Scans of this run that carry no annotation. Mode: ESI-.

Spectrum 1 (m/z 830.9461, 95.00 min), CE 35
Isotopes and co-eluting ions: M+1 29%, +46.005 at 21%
241.0920 21
319.3083 38
378.9468 17
391.3534 32
431.1360 46
469.0874 33
476.8449 19
481.0640 67
499.3369 28
553.3807 60
575.2279 40
577.3878 20
631.3885 46
675.1329 18
726.6445 28
740.1324 81
770.5492 32
777.0235 56
784.7225 44
787.3069 80
792.1832 47
793.4452 14
794.3223 22
795.2313 15
812.2390 15
812.8974 19
813.9168 20
815.5292 100

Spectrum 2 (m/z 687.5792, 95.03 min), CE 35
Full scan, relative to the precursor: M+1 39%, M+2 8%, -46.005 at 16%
415.3167 2
433.2065 4
641.6036 100
649.0224 3
651.4240 4
668.8978 10
669.8731 5
671.7570 2

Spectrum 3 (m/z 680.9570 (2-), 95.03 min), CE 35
275.1480 22
279.2355 19
281.1205 17
318.9870 43
331.0621 26
369.2195 15
381.0275 30
397.1464 26
431.1304 15
481.1054 36
521.6458 18
543.0025 17
562.2145 18
595.7042 29
612.7870 28
618.4086 31
622.0723 31
634.3762 74
637.1005 66
637.9962 16
638.7598 15
639.6143 22
644.7029 24
658.0399 45
660.8687 17
662.1295 24
662.7863 32
663.4589 100

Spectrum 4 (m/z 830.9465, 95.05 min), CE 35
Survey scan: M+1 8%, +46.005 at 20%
269.0801 36
280.9444 32
331.0048 21
387.1454 29
415.5115 53
417.7835 45
520.2335 23
552.2263 21
552.9971 100
577.2211 91
628.0432 22
631.1724 67
673.4948 55
681.0825 38
720.3889 22
733.5127 25
757.1193 44
770.5668 64
776.7154 58
784.2888 96
787.8570 29
792.4876 33
793.4136 95
794.4913 45
810.9871 85
812.5975 85
813.3219 58
815.6866 27

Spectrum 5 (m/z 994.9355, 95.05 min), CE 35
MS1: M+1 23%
628.5699 12
646.2208 5
709.4524 4
730.3693 3
732.4457 15
735.4545 6
743.3806 4
757.3005 2
784.4070 3
823.1982 10
863.3031 5
865.7174 6
900.0704 6
902.4080 3
910.3738 8
926.2625 5
930.8970 100
934.0276 6
948.0869 12
949.9294 5
951.0601 4
956.8650 3
961.5042 5
962.1406 3
974.8911 27
976.6770 34
977.8057 13
986.7148 13

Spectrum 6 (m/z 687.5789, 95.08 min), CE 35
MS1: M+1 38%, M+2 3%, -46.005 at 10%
281.2299 3
569.1671 2
603.2710 2
627.2278 4
641.5153 100
669.0375 7
669.6735 10

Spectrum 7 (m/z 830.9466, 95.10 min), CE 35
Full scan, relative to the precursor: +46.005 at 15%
255.2874 52
297.1362 36
331.1805 29
380.8057 13
391.3287 27
393.4062 20
413.4669 18
498.6735 14
571.3757 24
577.5811 19
594.8864 21
628.8934 34
643.3213 14
679.1752 20
702.9147 27
733.9664 18
770.6519 90
783.8499 23
785.7812 32
787.3702 46
791.0523 16
794.2838 18
800.9769 19
810.6282 48
812.3238 100
813.4637 25
815.5726 30
823.5326 15

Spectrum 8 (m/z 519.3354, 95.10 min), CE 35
265.1666 10
457.3593 3
461.3444 2
465.3362 3
475.2974 34
476.3262 12
483.3774 3
499.1363 2
501.4299 100
502.4163 28
503.3591 50
504.3875 12

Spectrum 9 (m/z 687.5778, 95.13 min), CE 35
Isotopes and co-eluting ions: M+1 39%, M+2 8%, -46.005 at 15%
433.4669 4
641.6076 100
669.3712 8
671.5087 3

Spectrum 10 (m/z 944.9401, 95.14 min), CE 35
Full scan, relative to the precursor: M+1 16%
698.7781 3
881.0425 100
886.1147 2
900.9173 13
924.9988 14
926.6515 27

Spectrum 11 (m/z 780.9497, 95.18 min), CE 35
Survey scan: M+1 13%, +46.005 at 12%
280.9979 15
282.2339 6
319.0434 7
381.0804 7
419.0654 6
455.1779 5
466.5097 6
489.3435 5
493.1763 6
507.4300 7
508.6755 6
526.6663 8
541.7388 5
565.1402 5
576.9819 11
692.6762 9
695.4540 11
712.3256 9
721.2562 12
728.5486 7
735.2047 12
736.9212 16
744.5396 24
750.7467 6
760.8820 22
762.4973 100
763.5206 15
778.7311 9

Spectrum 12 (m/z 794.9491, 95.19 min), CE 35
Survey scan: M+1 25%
571.9962 2
731.0058 100
748.4468 26
750.7692 4
758.4006 3
774.8996 2

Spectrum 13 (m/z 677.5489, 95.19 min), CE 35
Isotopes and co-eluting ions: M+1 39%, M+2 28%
211.1030 8
315.3924 10
347.2609 8
440.2686 8
449.3364 8
473.4352 9
487.5083 9
524.4899 16
541.3442 11
545.2565 9
561.4843 8
571.6341 8
609.5430 10
611.7316 8
613.5905 9
615.5980 16
619.3251 15
623.4312 14
631.3723 32
632.8091 24
633.6530 50
635.8319 17
638.1321 8
640.9851 12
641.7819 11
658.7540 31
659.6020 100
660.7341 17

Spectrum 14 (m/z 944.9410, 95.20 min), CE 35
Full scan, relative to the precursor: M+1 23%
352.1502 3
383.8357 7
524.8794 2
575.0734 3
693.5203 2
775.6931 5
796.8196 6
802.1347 3
857.0600 4
873.2977 3
880.8563 100
885.0452 4
886.0906 8
900.6323 9
901.6541 2
925.0258 9
926.5633 6
927.4133 7

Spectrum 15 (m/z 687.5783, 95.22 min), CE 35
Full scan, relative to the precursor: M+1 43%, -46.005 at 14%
340.3102 3
357.2598 2
570.1401 8
581.0700 3
625.1227 2
641.6032 7
642.7249 100
643.8106 4
644.4921 4
668.8862 5
670.1528 7
671.2363 2
672.1290 4
673.6544 5

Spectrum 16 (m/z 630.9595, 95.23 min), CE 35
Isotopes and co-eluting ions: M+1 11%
213.0554 11
220.1852 22
269.1873 25
280.8900 50
316.6733 18
331.1041 58
381.0685 16
397.4474 15
405.3043 13
407.2866 27
469.5094 11
483.1229 14
500.8477 11
557.1982 16
571.4604 16
572.2285 13
572.9838 11
584.7473 32
585.5380 30
586.5943 20
587.3212 26
592.5681 26
594.6188 18
602.5588 16
610.9462 22
612.3691 58
613.2963 100
614.1403 24

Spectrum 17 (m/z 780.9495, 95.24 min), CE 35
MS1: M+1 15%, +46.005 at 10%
269.1578 5
281.0054 9
331.0160 5
381.0961 5
431.2313 4
466.5485 7
502.4938 4
537.8012 8
563.4613 4
581.2053 6
594.3585 10
609.4666 13
645.4524 6
696.9582 9
718.1744 26
719.7111 4
720.7296 5
722.3124 8
733.5748 4
734.5988 15
735.2342 15
736.4901 14
737.4282 4
744.7126 8
752.3990 7
760.9108 6
762.4566 100
763.6570 32

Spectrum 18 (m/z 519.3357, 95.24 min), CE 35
265.1835 12
457.5561 3
461.1085 2
465.6675 6
473.0430 2
475.3383 44
476.2203 15
499.4126 2
501.4448 100
502.4561 40
503.3453 43
504.5074 15

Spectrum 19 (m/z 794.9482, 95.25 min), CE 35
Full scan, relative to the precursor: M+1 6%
538.3931 5
710.5424 3
731.0206 100
748.4496 21
750.9155 3
777.4557 2

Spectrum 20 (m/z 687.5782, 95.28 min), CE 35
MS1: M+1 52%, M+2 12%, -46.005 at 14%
293.3629 3
294.0877 2
468.7236 3
498.3570 2
519.9177 2
533.3693 6
536.7576 3
572.6465 3
580.9895 6
584.5095 3
601.7537 3
608.7112 3
619.7797 3
620.9517 4
642.5609 100
644.4430 4
646.5163 8
652.3555 4
653.0096 6
656.5473 2
667.9988 4
668.6505 4
670.3015 11
671.2355 8
672.2499 8

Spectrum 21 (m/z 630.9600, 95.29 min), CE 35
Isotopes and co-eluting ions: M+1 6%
280.9919 100
331.1774 90
368.8205 15
381.1288 70
388.9993 22
431.1829 32
489.4827 22
501.3049 21
513.2332 14
518.5933 19
529.8304 19
542.0262 19
543.8165 17
550.6125 29
558.3981 18
563.1260 14
564.4365 17
573.0427 20
584.1248 39
585.0809 38
594.3778 21
595.3065 26
602.2856 15
603.1825 16
610.9141 19
612.3716 86
613.0452 58
613.7299 20

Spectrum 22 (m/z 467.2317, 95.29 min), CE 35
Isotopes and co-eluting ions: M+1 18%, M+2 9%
405.4229 5
421.3400 3
423.2966 9
449.2785 100
450.3035 23
451.2617 6

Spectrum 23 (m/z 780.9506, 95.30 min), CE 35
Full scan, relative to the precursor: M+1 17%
269.1245 9
280.9921 21
375.9664 4
409.2888 4
431.1149 10
437.3726 9
494.8978 8
530.8208 6
552.8502 4
581.1442 12
592.8054 6
596.0499 9
658.2691 7
664.9944 10
690.1905 4
712.1694 8
714.4045 7
720.5793 4
722.7336 12
734.7354 15
737.0096 11
745.9224 9
748.7603 23
750.7774 7
761.0823 8
762.6353 100
763.6645 13
771.3428 7

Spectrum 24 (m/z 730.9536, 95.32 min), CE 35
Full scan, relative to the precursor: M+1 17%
219.0972 36
269.0554 46
281.0797 59
331.0243 85
368.9799 12
381.0496 52
385.2668 15
418.8831 22
431.0582 21
432.3167 13
472.7007 25
475.4600 16
481.0474 13
493.4941 11
531.0640 100
532.1418 22
580.6660 13
651.9991 17
661.9658 11
669.6353 11
684.8272 12
687.3018 38
692.5115 18
694.7756 32
699.3448 29
712.1210 41
712.7289 10
713.5080 61

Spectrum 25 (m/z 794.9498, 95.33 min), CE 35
538.4043 2
710.5467 3
730.9557 100
748.4473 20
775.1089 4
776.3604 5

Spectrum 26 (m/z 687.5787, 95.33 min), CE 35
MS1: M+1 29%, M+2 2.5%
271.1923 3
472.2319 3
599.3448 2
620.2279 2
640.5202 2
642.6287 100
667.9933 4
669.2023 2
670.2094 7
671.0863 3
673.0734 3

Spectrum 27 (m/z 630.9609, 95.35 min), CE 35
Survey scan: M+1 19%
281.1273 35
331.0968 27
369.2533 11
373.6726 16
381.0659 38
392.1198 16
398.4540 11
421.4938 8
431.0502 8
441.0211 21
466.5267 12
505.7857 21
519.7437 9
538.0623 8
541.3951 14
550.1652 10
568.6464 10
583.9219 38
584.8217 8
587.2908 20
591.2376 22
592.1591 9
595.0650 10
596.5682 8
602.1370 13
605.7174 9
612.3376 100
613.2744 49

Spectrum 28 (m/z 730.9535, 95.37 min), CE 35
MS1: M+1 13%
219.0324 40
241.1995 25
281.0880 22
319.3400 20
324.2729 16
331.0245 84
332.2410 24
369.1713 24
372.9134 24
380.9509 49
419.1550 25
457.4712 18
480.8773 67
531.4279 30
581.2049 44
644.1185 31
662.1141 52
662.7453 27
669.5556 16
673.9547 24
684.1362 46
685.7369 20
686.6160 28
687.7893 17
693.2867 16
694.1443 27
712.3449 100
713.1238 70

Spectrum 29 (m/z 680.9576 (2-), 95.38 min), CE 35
255.0040 16
281.0389 19
331.2960 13
369.1469 19
419.5757 15
431.1702 16
445.3885 18
446.3805 14
481.1743 35
485.5380 14
514.3082 20
535.4018 24
562.2279 17
583.3758 17
592.1816 15
597.6205 19
607.0918 14
612.1652 13
618.5450 48
622.6448 19
636.4902 18
644.0529 14
645.0994 21
653.1934 13
660.1964 13
661.2412 28
662.5173 100
663.4756 79

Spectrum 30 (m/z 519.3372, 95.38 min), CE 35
265.1359 13
451.1879 4
459.5481 2
463.3756 3
475.3679 39
476.4476 7
491.4080 2
499.4411 3
501.3738 100
502.4340 24
503.4567 32
504.3873 19

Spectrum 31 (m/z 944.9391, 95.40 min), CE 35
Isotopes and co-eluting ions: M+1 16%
314.1842 3
614.2120 5
625.1169 3
794.9620 2
858.4368 3
865.1238 2
880.9167 100
900.6574 4
924.8984 24
926.6360 7
927.8220 4
942.6218 2

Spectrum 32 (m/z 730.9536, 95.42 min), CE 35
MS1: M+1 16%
218.9821 13
269.0786 25
279.0776 35
281.1218 85
319.1284 38
331.1453 19
369.0883 15
381.0240 63
390.3415 12
393.3448 14
405.0753 13
418.9774 23
456.1226 13
465.3044 15
477.1403 15
481.0628 17
583.4141 21
650.2581 28
684.5555 100
686.9197 14
687.6639 60
698.6321 13
700.2357 16
710.9361 12
712.5075 67
713.5468 47
714.6117 16
715.5934 15

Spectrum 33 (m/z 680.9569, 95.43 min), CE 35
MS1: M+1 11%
231.0565 8
281.0544 12
380.9087 12
419.9042 7
438.9763 9
481.1146 21
485.2360 10
508.7869 10
509.4008 7
523.5656 8
536.5108 7
538.7482 9
549.7927 8
572.4385 13
581.4462 11
604.3491 9
605.8423 15
613.3283 12
621.4612 11
634.0546 29
635.0273 11
636.3937 17
645.3433 18
648.0093 7
650.4694 12
660.7682 13
662.6248 100
663.6125 11

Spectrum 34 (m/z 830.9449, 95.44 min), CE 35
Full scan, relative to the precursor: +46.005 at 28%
269.0001 20
281.0928 60
297.1750 15
314.9827 15
331.2959 32
381.0612 18
415.4503 20
468.9099 15
577.1827 29
579.0225 35
631.2526 21
640.6801 41
660.0840 17
746.3683 41
749.4892 28
766.0727 18
767.2380 26
770.5520 100
776.6428 61
784.5446 55
787.8307 15
793.6376 38
794.3259 76
795.0505 39
803.2231 22
810.9943 21
812.8233 31
815.7014 17

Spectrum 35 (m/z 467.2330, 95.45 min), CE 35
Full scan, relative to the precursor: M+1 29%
421.3316 3
423.3525 6
431.3743 3
449.3036 100
450.2298 21
451.2605 4

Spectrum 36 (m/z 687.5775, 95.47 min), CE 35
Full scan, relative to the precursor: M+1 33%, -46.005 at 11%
281.3005 3
401.4488 2
625.3465 2
626.3143 2
641.7081 100
651.5778 3
667.1227 3
669.3942 8
671.3365 2

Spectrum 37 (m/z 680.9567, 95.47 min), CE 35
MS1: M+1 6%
281.1304 38
331.0154 22
368.9974 12
380.9863 42
383.4006 12
430.9007 20
481.0001 35
493.4126 17
506.1183 13
509.1878 11
542.7902 19
560.5931 13
564.7145 26
575.4719 11
590.7202 11
591.5118 22
595.3289 15
619.8234 18
620.8557 17
622.3531 66
634.3079 36
642.5962 11
644.2264 34
652.2470 15
660.8260 32
662.2759 100
663.3081 96
664.0315 17

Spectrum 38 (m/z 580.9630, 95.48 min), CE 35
169.0451 10
234.1889 8
281.0084 30
319.0047 8
331.1469 22
337.7072 8
366.9809 8
431.3517 10
443.4628 12
457.7192 7
458.3671 7
467.1338 19
495.2186 8
509.6724 11
513.2037 13
518.7392 15
519.6988 18
521.5414 33
534.7363 34
536.2187 17
537.4097 26
538.3545 8
544.6308 12
545.5987 9
552.3188 11
561.0847 33
562.7228 100
563.7141 46

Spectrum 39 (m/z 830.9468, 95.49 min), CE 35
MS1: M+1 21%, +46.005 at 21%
277.3446 53
281.0320 83
391.1713 36
441.1171 27
553.3401 58
554.5490 38
572.4286 49
575.5249 84
577.4695 94
603.1395 27
612.3016 25
630.9171 35
683.6899 71
747.4032 44
754.4079 51
755.8437 95
762.7714 34
765.6791 90
766.9278 42
770.6609 35
776.8926 45
784.3809 31
786.8990 100
788.9485 44
792.4902 37
811.9274 43
812.8271 25
813.6398 26

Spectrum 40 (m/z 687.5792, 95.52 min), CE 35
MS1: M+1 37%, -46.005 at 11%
443.4371 3
607.8450 3
627.4807 2
641.7053 100
643.2696 3
669.4055 12
670.3213 3

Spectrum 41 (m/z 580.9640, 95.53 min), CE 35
269.0840 24
281.0170 21
318.9954 18
331.1592 17
353.6567 10
380.8957 14
412.0369 10
490.2487 15
491.4971 13
493.5443 13
501.6061 10
505.8549 13
508.4111 14
512.9833 36
518.3571 31
519.5873 14
520.3244 12
521.4501 22
523.1675 32
535.3615 12
536.5674 32
537.3788 19
543.5588 11
545.6188 19
551.8716 10
553.6711 14
562.4010 83
563.5840 100

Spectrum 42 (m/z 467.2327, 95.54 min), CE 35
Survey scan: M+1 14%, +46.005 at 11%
423.2427 6
449.2794 100
450.2660 21
451.3319 4

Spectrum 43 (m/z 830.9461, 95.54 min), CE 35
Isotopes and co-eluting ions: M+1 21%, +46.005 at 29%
255.3020 19
315.2181 13
331.1299 34
468.9857 15
471.5320 27
494.0256 16
499.0758 25
508.4264 21
553.5547 12
577.3973 16
580.9620 23
631.2372 18
668.7309 14
679.1595 17
741.0726 17
755.0744 16
762.6792 14
769.6270 27
774.6998 18
776.6597 24
784.3369 50
787.0718 60
788.2342 20
792.4513 69
793.3315 46
794.3196 20
812.8583 100
813.9008 21

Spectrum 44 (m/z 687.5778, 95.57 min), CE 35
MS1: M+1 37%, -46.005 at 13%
458.4772 3
597.3296 3
623.1630 2
626.3118 3
641.5822 100
651.4281 5
669.1523 13
670.3000 5

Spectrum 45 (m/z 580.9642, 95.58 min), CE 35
281.0642 24
329.0844 23
331.1265 28
381.1082 33
426.0380 10
432.3082 13
441.3455 10
465.5197 12
491.4802 9
493.3929 12
500.2673 9
506.4235 15
509.2631 13
517.0954 10
518.5934 27
519.5242 34
521.4811 41
526.3002 8
534.4948 18
536.3569 31
537.4528 60
538.3351 13
539.0212 9
544.7922 8
552.6837 10
562.5102 100
563.4737 91
566.0446 11

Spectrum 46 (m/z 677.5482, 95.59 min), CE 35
329.7443 4
347.4039 9
421.2255 4
438.9414 4
465.3475 5
489.2506 4
507.4220 14
529.1232 8
539.2780 5
557.1298 5
579.6244 13
591.7596 4
592.9293 7
598.4461 7
609.4080 8
613.1260 10
615.7077 33
617.7018 9
619.6376 15
631.4980 21
633.4601 20
641.1721 6
641.9671 10
643.5921 4
647.4088 6
657.2315 5
659.6035 100
660.4427 5

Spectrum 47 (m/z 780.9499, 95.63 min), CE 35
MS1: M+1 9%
257.2293 6
281.1196 10
344.2120 4
371.4445 16
381.1577 15
457.5585 4
579.6418 5
580.9102 5
604.7118 6
611.2845 5
676.5563 4
696.8758 11
712.4273 4
713.1519 7
715.2761 8
717.3549 5
719.5085 5
723.7946 4
726.0917 6
736.2488 20
736.9882 8
744.6347 4
750.7156 7
761.4129 9
762.4867 100
763.2182 22
764.7584 7
765.9528 7

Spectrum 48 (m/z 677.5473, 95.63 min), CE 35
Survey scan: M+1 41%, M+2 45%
211.2574 4
425.2324 4
440.2855 3
503.4751 3
521.5134 3
537.4702 4
545.1568 4
549.9091 2
579.4410 4
583.0893 4
587.9241 3
591.5597 8
597.7670 3
609.1791 3
613.2287 5
615.3292 14
616.0633 5
619.6942 7
630.7462 8
632.0787 10
633.4216 16
635.6143 4
641.2892 5
641.9417 7
643.4367 3
657.0848 7
658.2944 5
659.6719 100

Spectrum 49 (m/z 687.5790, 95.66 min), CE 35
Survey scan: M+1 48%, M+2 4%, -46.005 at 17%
268.1698 2
291.8106 3
329.1866 2
433.7089 4
581.1610 4
589.6299 2
599.9526 2
605.1956 5
606.1462 8
620.0332 3
625.0688 3
627.8950 2
630.4404 6
641.2495 4
642.6073 100
643.3480 5
644.4401 3
649.1697 4
650.2962 2
668.4077 3
669.1365 2
670.2318 19
671.2909 6

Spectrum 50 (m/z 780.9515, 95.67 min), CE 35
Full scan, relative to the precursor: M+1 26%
218.9880 12
226.8559 6
281.1208 16
331.1568 10
427.4328 8
431.2969 11
433.0529 6
470.3110 8
495.3320 6
510.1463 6
521.5562 11
556.4348 6
581.1689 7
594.3677 11
661.6833 6
666.5524 10
699.7886 8
704.1105 6
708.3607 5
719.2805 9
734.9447 8
735.9553 6
736.5870 8
737.4854 9
753.9686 10
762.5320 100
763.4753 14
764.5150 6

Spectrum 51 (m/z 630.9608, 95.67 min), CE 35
254.1430 9
280.7747 15
314.1385 10
324.3846 21
331.0386 37
358.9730 19
381.1279 24
404.1397 13
431.1454 28
438.4908 12
485.0236 16
499.2816 23
523.0471 11
533.5854 9
545.1682 19
562.4050 14
569.5934 9
571.2860 69
585.3196 12
586.4188 11
587.6121 54
592.2921 20
594.3581 11
595.2459 11
611.0622 11
612.3725 100
613.2756 38
615.0242 9

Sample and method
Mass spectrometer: LTQ-FT (Thermo Fisher Scientific)
Sample: blank or medium control
Project: LC-MS analysis of parsley
